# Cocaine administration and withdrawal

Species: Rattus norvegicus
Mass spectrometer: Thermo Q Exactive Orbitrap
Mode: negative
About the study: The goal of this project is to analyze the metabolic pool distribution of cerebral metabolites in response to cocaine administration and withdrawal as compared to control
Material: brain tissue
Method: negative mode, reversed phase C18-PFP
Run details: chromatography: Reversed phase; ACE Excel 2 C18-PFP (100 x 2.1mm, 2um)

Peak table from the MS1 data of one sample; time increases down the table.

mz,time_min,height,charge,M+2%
914.1,5.05,1.1e4,-,-
289.2,5.05,1.1e4,-,-
673.3,5.05,1.0e4,-,-
510.4,5.05,9.3e3,-,-
867.0,5.05,6.8e3,-,-
349.2,5.05,5.5e3,-,-
326.6,5.05,2.2e4,-,-
334.8,5.05,1.7e4,-,-
294.3,5.05,7.7e3,-,-
906.4,5.05,6.7e3,1,-
538.5,5.05,6.7e3,-,-
595.3,5.05,6.6e3,-,-
477.3,5.05,5.9e3,-,-
714.6,5.05,5.5e3,-,-
206.3,5.06,1.1e4,-,-
312.4,5.06,8.0e3,-,-
273.9,5.06,7.9e3,-,-
547.3,5.06,6.8e3,-,-
194.1,5.07,4.1e4,-,-
316.2,5.07,3.7e4,-,-
413.3,5.07,1.4e4,-,-
505.3,5.07,1.1e4,-,-
459.3,5.07,9.9e3,-,-
268.3,5.07,9.6e3,-,-
443.0,5.07,9.4e3,-,-
560.4,5.07,8.9e3,1,-
678.7,5.07,7.8e3,-,-
354.3,5.07,7.5e3,-,-
946.4,5.07,7.1e3,-,-
980.8,5.07,6.9e3,-,-
586.9,5.07,5.6e3,-,-
327.3,5.07,4.4e4,1,-
291.2,5.07,1.4e4,-,-
239.2,5.07,1.1e4,-,-
353.2,5.07,8.9e3,-,-
894.8,5.07,8.0e3,-,-
205.2,5.07,7.9e3,-,-
149.0,5.07,7.1e3,-,-
433.4,5.07,6.2e3,-,-
460.5,5.07,5.9e3,-,-
617.3,5.07,5.9e3,-,-
462.9,5.08,4.5e4,1,-
185.1,5.08,3.0e4,-,-
385.3,5.08,2.1e4,1,-
361.1,5.08,1.7e4,-,-
524.2,5.08,9.9e3,-,-
925.4,5.08,7.9e3,1,-
905.1,5.08,7.8e3,-,-
370.4,5.08,5.9e3,-,-
517.2,5.09,2.2e4,1,-
479.3,5.09,1.9e4,1,-
258.3,5.09,6.9e3,-,-
559.5,5.09,5.9e3,-,-
817.0,5.09,5.8e3,-,-
209.2,5.09,2.5e4,-,-
412.3,5.09,1.2e4,-,-
356.6,5.09,1.1e4,-,-
633.3,5.09,8.7e3,1,-
927.0,5.09,8.4e3,-,-
351.0,5.09,6.8e3,-,-
618.4,5.09,6.0e3,-,-
469.3,5.09,5.8e3,-,-
265.2,5.10,3.7e4,1,-
245.2,5.10,1.3e4,-,-
430.3,5.10,8.0e3,-,-
348.4,5.10,7.3e3,-,-
932.6,5.10,6.5e3,-,-
738.3,5.10,6.0e3,-,-
500.4,5.10,5.9e3,-,-
655.4,5.10,5.7e3,-,-
708.6,5.10,5.7e3,-,-
900.6,5.11,2.2e4,-,-
810.4,5.11,1.4e4,-,-
421.2,5.11,9.9e3,-,-
809.9,5.11,8.4e3,-,-
420.3,5.11,6.2e3,-,-
897.2,5.11,5.8e3,-,-
315.2,5.12,2.7e4,-,-
301.1,5.12,2.2e4,-,-
463.2,5.12,1.8e4,-,-
526.5,5.12,9.5e3,-,-
611.3,5.12,8.0e3,1,-
974.7,5.12,7.7e3,-,-
891.1,5.12,7.4e3,-,-
630.4,5.12,7.2e3,-,-
973.4,5.12,6.6e3,-,-
364.2,5.12,5.7e3,-,-
293.3,5.12,3.6e4,-,-
329.2,5.12,2.1e4,-,-
680.4,5.12,1.1e4,-,-
233.2,5.12,1.0e4,-,-
483.3,5.12,9.6e3,-,-
495.3,5.12,8.3e3,-,-
886.5,5.12,7.5e3,-,-
647.4,5.12,7.1e3,-,-
310.2,5.12,6.9e3,-,-
432.3,5.12,6.9e3,-,-
764.2,5.12,6.7e3,-,-
434.3,5.12,6.1e3,-,-
681.3,5.13,4.9e4,1,-
337.2,5.13,2.6e4,-,-
288.2,5.13,1.9e4,-,-
498.4,5.13,1.6e4,-,-
251.0,5.13,1.4e4,-,-
417.2,5.13,1.3e4,-,-
415.2,5.13,1.1e4,-,-
725.1,5.13,9.0e3,-,-
703.2,5.13,8.2e3,-,-
861.3,5.13,7.9e3,1,-
444.3,5.13,7.5e3,-,-
765.4,5.13,7.4e3,-,-
777.4,5.13,7.2e3,1,-
662.6,5.13,6.2e3,-,-
860.3,5.13,6.1e3,-,-
740.4,5.14,1.9e4,-,-
493.0,5.14,1.7e4,-,-
461.4,5.14,9.8e3,-,-
913.8,5.14,9.7e3,-,-
754.8,5.14,8.7e3,1,-
952.2,5.14,8.7e3,1,-
539.3,5.14,8.4e3,-,-
744.4,5.14,7.6e3,1,-
739.2,5.14,7.5e3,-,-
561.3,5.14,6.7e3,-,-
336.5,5.14,5.5e3,-,-
448.4,5.14,3.4e4,1,-
679.3,5.14,2.9e4,-,-
741.1,5.14,1.4e4,-,-
701.2,5.14,1.0e4,1,-
512.5,5.14,8.3e3,-,-
460.5,5.14,7.1e3,-,-
408.4,5.14,6.4e3,-,-
873.0,5.14,6.3e3,-,-
380.4,5.14,6.0e3,-,-
761.4,5.14,6.0e3,-,-
304.2,5.14,5.8e3,-,-
457.3,5.15,4.0e4,1,-
235.2,5.15,2.1e4,-,-
475.4,5.15,1.3e4,-,-
784.7,5.15,7.8e3,-,-
949.6,5.15,7.5e3,-,-
563.4,5.15,6.6e3,-,-
723.3,5.15,6.2e3,1,-
791.4,5.15,5.8e3,-,-
319.3,5.16,4.4e4,-,-
402.2,5.16,2.7e4,1,19
184.1,5.16,1.6e4,-,-
957.9,5.16,1.4e4,-,-
445.5,5.16,1.3e4,-,-
811.3,5.16,9.5e3,-,-
676.5,5.16,9.0e3,-,-
797.1,5.16,8.9e3,-,-
616.6,5.16,8.5e3,-,-
507.3,5.16,8.2e3,-,-
735.3,5.16,8.2e3,-,-
838.3,5.16,8.0e3,-,-
668.8,5.16,7.8e3,-,-
959.4,5.16,7.8e3,-,-
484.5,5.16,7.4e3,-,-
352.3,5.16,6.8e3,-,-
436.5,5.16,6.5e3,-,-
556.1,5.16,6.5e3,-,-
899.4,5.16,6.1e3,-,-
976.9,5.16,3.6e4,-,-
292.3,5.16,2.6e4,-,-
203.2,5.16,2.3e4,-,-
497.2,5.16,2.2e4,-,-
363.0,5.16,2.1e4,-,-
355.3,5.16,1.9e4,-,-
860.9,5.16,1.7e4,-,-
469.3,5.16,1.7e4,-,-
727.1,5.16,1.4e4,1,-
872.5,5.16,1.3e4,-,-
873.5,5.16,1.2e4,-,-
709.3,5.16,1.1e4,-,-
623.4,5.16,7.7e3,-,-
535.3,5.16,6.6e3,-,-
985.1,5.16,6.4e3,-,-
818.2,5.16,6.4e3,1,-
904.1,5.16,6.2e3,-,-
478.2,5.16,6.2e3,-,-
470.4,5.17,1.8e4,-,-
864.4,5.17,1.4e4,-,-
968.4,5.17,1.3e4,-,-
863.8,5.17,1.2e4,-,-
284.4,5.17,1.0e4,-,-
912.3,5.17,1.0e4,-,-
992.9,5.17,1.0e4,-,-
768.0,5.17,8.3e3,-,-
803.4,5.17,8.3e3,-,-
737.5,5.17,8.2e3,-,-
577.4,5.17,7.1e3,-,-
360.3,5.17,7.0e3,-,-
163.0,5.17,6.8e3,-,-
743.3,5.17,6.0e3,-,-
705.2,5.18,3.0e4,1,-
810.9,5.18,2.5e4,-,-
788.1,5.18,1.1e4,-,-
423.2,5.18,9.7e3,-,-
677.2,5.18,8.3e3,-,-
